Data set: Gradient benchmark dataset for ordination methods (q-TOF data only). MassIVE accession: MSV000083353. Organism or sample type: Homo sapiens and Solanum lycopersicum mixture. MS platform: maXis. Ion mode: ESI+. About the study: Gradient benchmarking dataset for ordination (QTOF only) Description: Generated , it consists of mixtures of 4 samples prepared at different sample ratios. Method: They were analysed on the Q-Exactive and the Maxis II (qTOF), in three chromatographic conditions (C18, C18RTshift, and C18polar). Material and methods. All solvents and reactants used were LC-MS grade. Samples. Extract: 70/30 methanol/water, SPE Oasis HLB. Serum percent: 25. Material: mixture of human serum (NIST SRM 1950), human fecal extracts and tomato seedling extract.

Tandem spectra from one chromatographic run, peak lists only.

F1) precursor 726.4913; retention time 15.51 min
WEAK (up to 5%):
495.2607 608.3923 552.3290 496.2709 607.3901 551.3304
MEDIUM (5 to 20%):
687.4384
STRONG (20 to 50%):
686.4373
VERY STRONG (over 50%):
685.4343

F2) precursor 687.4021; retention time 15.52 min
VERY STRONG (over 50%):
685.4346

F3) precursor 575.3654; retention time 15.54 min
WEAK (up to 5%):
573.4338 147.1172 209.0240 192.9935 219.1739 309.2563 477.3608 460.3312
MEDIUM (5 to 20%):
210.0546 352.2492 573.4879 335.2473 124.0058
STRONG (20 to 50%):
476.3514 334.2417
VERY STRONG (over 50%):
475.3508 209.0550

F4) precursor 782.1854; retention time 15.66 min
WEAK (up to 5%):
225.0362 225.0635 341.0207 432.0874 372.0920 779.6088 146.9818 419.2284 371.1022 669.3998 430.0912 431.0965 283.0540 702.3875 293.1358 401.2686 779.5362
MEDIUM (5 to 20%):
299.0604 355.0668 301.0595 356.0680 359.0279 358.0717 359.0612 223.0654 287.0078 300.0634 373.0965 361.0240 360.0289 429.0898 486.2630 286.0118 184.0726
STRONG (20 to 50%):
357.0685
VERY STRONG (over 50%):
782.1863

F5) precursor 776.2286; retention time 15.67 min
WEAK (up to 5%):
431.0840 445.1190 342.0142 287.0073 239.0958 207.0329 358.0643 221.0839 282.0547 343.0208
MEDIUM (5 to 20%):
429.0906 357.0663 300.0611 225.0449 281.0530 341.0161 372.1021 360.0294 297.0816 430.0868 149.0450 415.0352 373.0917 224.0628 167.0548 286.0089 301.0604 361.0260 266.9966
STRONG (20 to 50%):
359.0279 223.0637 356.0717 285.0104 371.1011
VERY STRONG (over 50%):
355.0696 299.0622

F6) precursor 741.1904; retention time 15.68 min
MEDIUM (5 to 20%):
355.0707 341.0150 360.0314 639.3726 147.0670 300.0639 535.2964 591.3599 361.0262 285.0110 221.0858 648.4186 301.0628 462.2968 342.0220 416.0398 282.0539 584.3320 503.1090 286.0122 685.4287 739.4444 592.3565
STRONG (20 to 50%):
225.0435 239.0963 281.0503 149.0448 167.0523 344.9794 415.0381 461.2899 647.4290 695.4388
VERY STRONG (over 50%):
299.0619 739.5478 359.0263

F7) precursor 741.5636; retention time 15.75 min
WEAK (up to 5%):
195.1005 101.0578 175.1319 459.2621 605.4847 300.0596 343.2762 440.2742 305.8716 351.2106 211.0007 639.5264 641.4015
MEDIUM (5 to 20%):
359.0297 461.2841 647.4199 225.0425 591.3588 681.5441 685.4279 583.3271 299.0653 535.3154 592.3733 462.3080 738.4973
VERY STRONG (over 50%):
741.5685 739.5432

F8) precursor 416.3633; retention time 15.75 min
WEAK (up to 5%):
163.1120 150.0417 120.0874 163.0764 123.0784 165.0913 206.1216 357.2126 124.0958 194.1307 173.0235 122.0717 176.0816
MEDIUM (5 to 20%):
191.1080 150.0681 152.0796 177.0918 119.0844 164.0797
STRONG (20 to 50%):
416.3635
VERY STRONG (over 50%):
151.0752

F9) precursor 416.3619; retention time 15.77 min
WEAK (up to 5%):
164.0841 123.0789 107.0458 192.1122
MEDIUM (5 to 20%):
152.0807 191.1060 416.3646 177.0934
STRONG (20 to 50%):
150.0662
VERY STRONG (over 50%):
151.0751

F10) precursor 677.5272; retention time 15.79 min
WEAK (up to 5%):
608.3998 494.2434 606.3657 605.3710 105.0724 317.2475 327.2289 563.3786 121.0615 359.1668 402.2674 263.2008
MEDIUM (5 to 20%):
549.3154 493.2451 663.4576 439.1996 607.4030 496.2684 675.5405 675.4890 550.3171 661.4398 323.2583
STRONG (20 to 50%):
551.3331 378.2649 495.2630
VERY STRONG (over 50%):
377.2635 677.5359

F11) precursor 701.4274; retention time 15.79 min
WEAK (up to 5%):
643.5323 417.2651 645.3668 644.5254 671.3836 645.5353 575.4953 622.0273 699.4005 193.0830 699.3710 303.2757 385.2755 671.3124 574.4813 402.2701 181.0880 223.0873 672.3884 174.1357 195.0961 117.0715
MEDIUM (5 to 20%):
699.5165 573.4876
VERY STRONG (over 50%):
701.4299

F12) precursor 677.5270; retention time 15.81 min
WEAK (up to 5%):
606.3863 379.2751 439.1974 617.5056 663.4683 675.5497 494.2610 575.4861 663.4222 377.1669 131.0852 552.3384 125.0200 317.2430 507.2736 383.1430
MEDIUM (5 to 20%):
495.2675 605.3756 661.4378 493.2533 551.3254 550.3188 607.3843 437.1866 323.2581 662.4394 496.2718
STRONG (20 to 50%):
378.2696 549.3138
VERY STRONG (over 50%):
377.2647 677.5324

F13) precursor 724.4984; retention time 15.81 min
WEAK (up to 5%):
679.4491 552.3363 496.2682 439.2007 687.4421 606.3779 608.3930 493.2484 550.3092 597.4907 599.4991 109.1011 680.4572
MEDIUM (5 to 20%):
605.3737 495.2652 551.3262 607.3885 661.4380 663.4498 549.3149 662.4456
STRONG (20 to 50%):
686.4400
VERY STRONG (over 50%):
685.4337

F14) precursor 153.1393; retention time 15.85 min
MEDIUM (5 to 20%):
125.1070 96.0805 98.0832 137.1124 123.0873
VERY STRONG (over 50%):
153.1384

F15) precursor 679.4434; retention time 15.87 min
MEDIUM (5 to 20%):
512.2622 550.3204 607.3893 125.0181 383.1425 455.1965 663.4432 440.2064 437.1895 662.4302 606.3809 399.2413 552.3280 494.2585 568.3242 513.2368 608.3760 381.1180 676.5364 624.3750
STRONG (20 to 50%):
401.2665 378.2702 567.3207 493.2474 605.3726 551.3241 439.2027 623.3837 496.2715 661.4412 402.2658
VERY STRONG (over 50%):
377.2672 677.5301 511.2607 549.3093 495.2715

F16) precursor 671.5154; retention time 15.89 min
WEAK (up to 5%):
295.2632 222.0829 201.1605 165.1322
MEDIUM (5 to 20%):
309.2384 611.4954 669.5168 237.1142 113.0541
VERY STRONG (over 50%):
671.5183

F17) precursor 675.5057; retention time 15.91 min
MEDIUM (5 to 20%):
673.5252 605.3674 439.2017 511.2586 322.2478 567.3157 493.2466 401.2637 389.3400 615.4914 661.4399 211.0928 295.2646 549.3065 495.2693 672.3185 455.1947 623.3840 337.2363 617.5214 226.9502 323.2529 537.2764 195.0957 283.1205 379.2805 83.0516 573.4738 301.2505
STRONG (20 to 50%):
321.2413 673.3840 378.2638
VERY STRONG (over 50%):
377.2669 675.5156 672.3876 672.5213

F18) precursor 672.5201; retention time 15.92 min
MEDIUM (5 to 20%):
309.2381 277.2520 669.5217 377.2306 622.0049 278.2671
STRONG (20 to 50%):
414.3069 215.1824
VERY STRONG (over 50%):
672.5275 321.2396 377.2677

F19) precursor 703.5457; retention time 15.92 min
WEAK (up to 5%):
671.3848 595.4703 573.4929 701.3305 125.0178 575.4983
MEDIUM (5 to 20%):
403.2785 703.5528 404.2784
VERY STRONG (over 50%):
701.4312

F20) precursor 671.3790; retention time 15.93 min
WEAK (up to 5%):
414.3018 377.2665 669.5165 309.2433 321.2318 339.2687 295.2668 669.3409 201.1603 173.1276 613.5200 617.5040 191.1444 149.1372 277.2518 221.1523
VERY STRONG (over 50%):
671.3825

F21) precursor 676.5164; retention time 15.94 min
WEAK (up to 5%):
618.5017 661.4498 663.4425 359.1185 658.5122 289.1761
MEDIUM (5 to 20%):
605.3735 495.2623 511.2654 378.2645 674.3962 493.2523 551.3320 567.3250 549.3163 673.5312 322.2411 607.3826 439.2045 403.2753 617.4970 573.4830 125.0215 195.0989 265.1554 437.1859 359.2446
STRONG (20 to 50%):
321.2421 676.5167 401.2656 673.3860
VERY STRONG (over 50%):
377.2658

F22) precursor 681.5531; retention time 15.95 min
MEDIUM (5 to 20%):
493.2194 679.4603 403.2854 552.3265 606.3732 221.1896 550.3202 605.3686 261.2200 313.2731 573.4761 661.4344 663.4571 623.3672 494.2572 512.2648 247.2459 147.1174 304.2660 239.2049 383.1400 608.3683 402.2750 251.0914
STRONG (20 to 50%):
303.2635 549.3093 401.2607 567.3246 607.3920 511.2578 439.2035 321.2762 496.2695
VERY STRONG (over 50%):
679.5211 495.2659 551.3225

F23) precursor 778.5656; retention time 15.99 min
MEDIUM (5 to 20%):
639.4957 640.5200 359.2522 401.1814 441.1701 175.1376 641.4822 213.0157 181.0754 307.1858 361.2620 276.1153 211.0384 238.1235 200.0644 331.2603 446.3494
STRONG (20 to 50%):
402.2699
VERY STRONG (over 50%):
401.2650 778.5637

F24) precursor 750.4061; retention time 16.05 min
WEAK (up to 5%):
195.0967 623.4927 694.3577 325.2103 177.1600 475.2168 468.2770 709.2494 475.1624 685.4529 237.1124 710.2950 87.0569 384.2081 182.1122 750.4003 175.1506 693.3521 679.4549
MEDIUM (5 to 20%):
747.4899 712.3908 622.4855 747.5416 748.4858 599.4993 600.5173
STRONG (20 to 50%):
148.9975 621.4884
VERY STRONG (over 50%):
709.3801 710.3813 711.3784

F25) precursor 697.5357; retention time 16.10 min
WEAK (up to 5%):
414.3093 417.2549 627.5021 255.1236 231.0461 639.4935 237.1043 346.2364 527.2597 415.3038 221.0795 637.5034 137.0633 119.0820 321.2512 629.4808 369.1036 154.9843
MEDIUM (5 to 20%):
695.5321 335.2538 419.2400 345.2414 320.2060 569.2985 549.3069
VERY STRONG (over 50%):
697.5361

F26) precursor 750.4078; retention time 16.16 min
WEAK (up to 5%):
621.4879 622.4858 693.3522 748.5106 747.5163 713.3932 150.0018
MEDIUM (5 to 20%):
712.3871 148.9970
STRONG (20 to 50%):
710.3822
VERY STRONG (over 50%):
709.3799 711.3810

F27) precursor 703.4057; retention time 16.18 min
WEAK (up to 5%):
655.3494 497.2796 228.1488 631.3157 647.3427 595.4644 656.3789 361.2738 293.0890 481.2404 575.5013 687.4005 277.0561 628.3562 629.3361 648.3640 627.3585 632.3130 135.1152 700.3310 123.0389
MEDIUM (5 to 20%):
700.4254 673.3912 645.3641 483.2299 686.4014 685.4053 701.3533 646.3723 573.4828
STRONG (20 to 50%):
672.3827 701.4278 703.4133
VERY STRONG (over 50%):
671.3854

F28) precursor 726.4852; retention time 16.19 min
WEAK (up to 5%):
685.3500 600.4998 592.3643 451.2184 496.2649 649.4328
MEDIUM (5 to 20%):
647.4234 687.4442 599.4976 648.4238 591.3588 535.2911
STRONG (20 to 50%):
686.4379
VERY STRONG (over 50%):
685.4344

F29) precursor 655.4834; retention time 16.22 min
WEAK (up to 5%):
123.0392
MEDIUM (5 to 20%):
376.2460 375.1931 403.2711 402.2502 195.0949 653.5109 377.2558 156.9840 203.0282
VERY STRONG (over 50%):
655.4902 401.2632 375.2511

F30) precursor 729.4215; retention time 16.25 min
WEAK (up to 5%):
473.2064 134.9811 451.2255 323.1979 620.4689 684.4188 727.6008 301.2036 601.5016 600.4927 687.3820 535.2871 648.4355 649.4276 726.4646 123.0399 659.5251 727.5400 156.9594 237.1029 183.0410 607.3644 598.4912 648.4028 471.2502 726.4139
MEDIUM (5 to 20%):
687.4425 647.4211 683.4328 619.4750 597.4886 591.3528 688.4420
VERY STRONG (over 50%):
685.4354 729.4295 686.4366
